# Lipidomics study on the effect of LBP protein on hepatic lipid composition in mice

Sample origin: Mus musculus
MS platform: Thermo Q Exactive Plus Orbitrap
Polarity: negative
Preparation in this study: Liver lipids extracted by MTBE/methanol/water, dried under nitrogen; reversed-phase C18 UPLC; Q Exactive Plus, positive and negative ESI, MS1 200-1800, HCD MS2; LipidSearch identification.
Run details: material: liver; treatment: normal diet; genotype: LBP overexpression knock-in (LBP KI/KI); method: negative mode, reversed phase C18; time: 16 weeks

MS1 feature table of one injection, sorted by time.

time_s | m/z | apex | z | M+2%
1248 | 226.9642 | 3.0e5 | - | -
1248 | 258.9141 | 2.5e5 | - | -
1248 | 614.8238 | 1.3e5 | - | -
1248 | 728.8075 | 1.3e5 | - | -
1248 | 750.7989 | 1.2e5 | - | -
1248 | 676.7929 | 1.0e5 | - | -
1248 | 392.8932 | 9.7e4 | - | -
1248 | 214.9983 | 9.5e4 | - | -
1248 | 780.8205 | 8.6e4 | - | -
1248 | 443.8281 | 8.3e4 | - | -
1248 | 864.7812 | 7.5e4 | - | -
1248 | 452.8448 | 7.0e4 | - | -
1248 | 621.8133 | 6.8e4 | - | -
1248 | 553.8259 | 6.0e4 | - | -
1248 | 316.0342 | 4.6e4 | - | -
1248 | 257.1014 | 4.5e4 | - | -
1248 | 314.9304 | 4.5e4 | - | -
1250 | 540.8179 | 1.1e5 | - | -
1250 | 744.7804 | 9.0e4 | - | -
1250 | 478.8493 | 8.8e4 | - | -
1250 | 608.8061 | 8.4e4 | - | -
1250 | 672.7932 | 7.6e4 | - | -
1250 | 600.8524 | 7.6e4 | - | -
1250 | 876.7544 | 7.5e4 | - | -
1250 | 532.8639 | 7.1e4 | - | -
1250 | 248.8855 | 5.0e4 | - | -
1250 | 439.8337 | 4.6e4 | - | -
1251 | 712.8338 | 1.1e5 | - | -
1251 | 656.8154 | 8.3e4 | - | -
1251 | 494.6144 | 8.1e4 | - | -
1251 | 860.7764 | 7.6e4 | - | -
1251 | 492.6138 | 7.1e4 | - | -
1251 | 472.9139 | 5.8e4 | - | -
1251 | 215.8359 | 4.3e4 | - | -
1252 | 624.8645 | 1.4e5 | - | -
1252 | 572.8489 | 1.1e5 | - | -
1252 | 404.9268 | 1.0e5 | - | -
1252 | 628.8704 | 8.5e4 | - | -
1252 | 236.0134 | 4.3e4 | - | -
1254 | 294.9513 | 3.5e5 | - | -
1254 | 885.5452 | 8.1e4 | - | -
1254 | 604.8068 | 6.7e4 | - | -
1255 | 802.5564 | 1.5e5 | 1 | -
1255 | 316.8726 | 8.5e4 | - | -
1255 | 838.7822 | 7.3e4 | - | -
1255 | 826.5562 | 6.9e4 | - | -
1255 | 830.5864 | 6.4e4 | - | -
1255 | 383.8782 | 6.3e4 | - | -
1255 | 766.5349 | 5.5e4 | - | -
1255 | 850.5555 | 5.3e4 | - | -
1255 | 357.8756 | 4.7e4 | - | -
1255 | 754.8213 | 4.7e4 | - | -
1256 | 472.8307 | 1.4e5 | - | -
1256 | 249.8061 | 1.1e5 | - | -
1256 | 740.7804 | 6.1e4 | - | -
1259 | 262.8046 | 1.2e5 | - | -
1259 | 272.8336 | 5.3e4 | - | -
1259 | 398.8839 | 4.8e4 | - | -
1259 | 513.8334 | 4.3e4 | - | -
1261 | 536.8193 | 5.5e4 | - | -
1262 | 468.8322 | 6.7e4 | - | -
1262 | 605.8421 | 5.6e4 | - | -
1262 | 215.0236 | 5.0e4 | - | -
1262 | 270.7493 | 4.4e4 | - | -
1265 | 582.8082 | 4.8e4 | - | -
1265 | 232.9206 | 4.6e4 | - | -
1268 | 492.8958 | 1.4e5 | 1 | -
1268 | 560.8831 | 9.5e4 | - | -
1269 | 534.8836 | 4.5e4 | - | -
1270 | 225.8955 | 1.3e5 | - | -
1270 | 239.9476 | 8.8e4 | - | -
1270 | 272.9572 | 5.7e4 | - | -
1272 | 317.9150 | 4.9e4 | - | -
1272 | 307.8540 | 4.8e4 | - | -
1279 | 373.8605 | 5.2e4 | - | -
1280 | 802.5568 | 1.8e5 | - | -
1280 | 262.7671 | 1.6e5 | - | -
1280 | 260.7702 | 1.3e5 | - | -
1280 | 252.7760 | 1.3e5 | - | -
1280 | 804.5705 | 1.3e5 | - | -
1280 | 270.7990 | 1.1e5 | - | -
1280 | 262.8046 | 1.0e5 | - | -
1280 | 264.7648 | 1.0e5 | - | -
1280 | 272.7959 | 9.1e4 | 3 | -
1280 | 354.7023 | 6.6e4 | - | -
1280 | 226.8079 | 5.2e4 | - | -
1281 | 493.8160 | 4.3e4 | - | -
1284 | 588.8351 | 6.0e4 | - | -
1284 | 666.7771 | 5.1e4 | - | -
1284 | 460.8542 | 4.2e4 | - | -
1287 | 336.8564 | 3.6e5 | - | -
1287 | 349.8646 | 1.9e5 | - | -
1287 | 445.8463 | 9.0e4 | - | -
1287 | 398.9097 | 5.9e4 | - | -
1287 | 466.8136 | 5.8e4 | - | -
1287 | 307.8540 | 5.8e4 | - | -
1287 | 466.8968 | 5.2e4 | - | -
1287 | 338.8573 | 4.3e4 | - | -
1296 | 554.8659 | 7.8e4 | - | -
1298 | 488.8914 | 4.8e4 | - | -
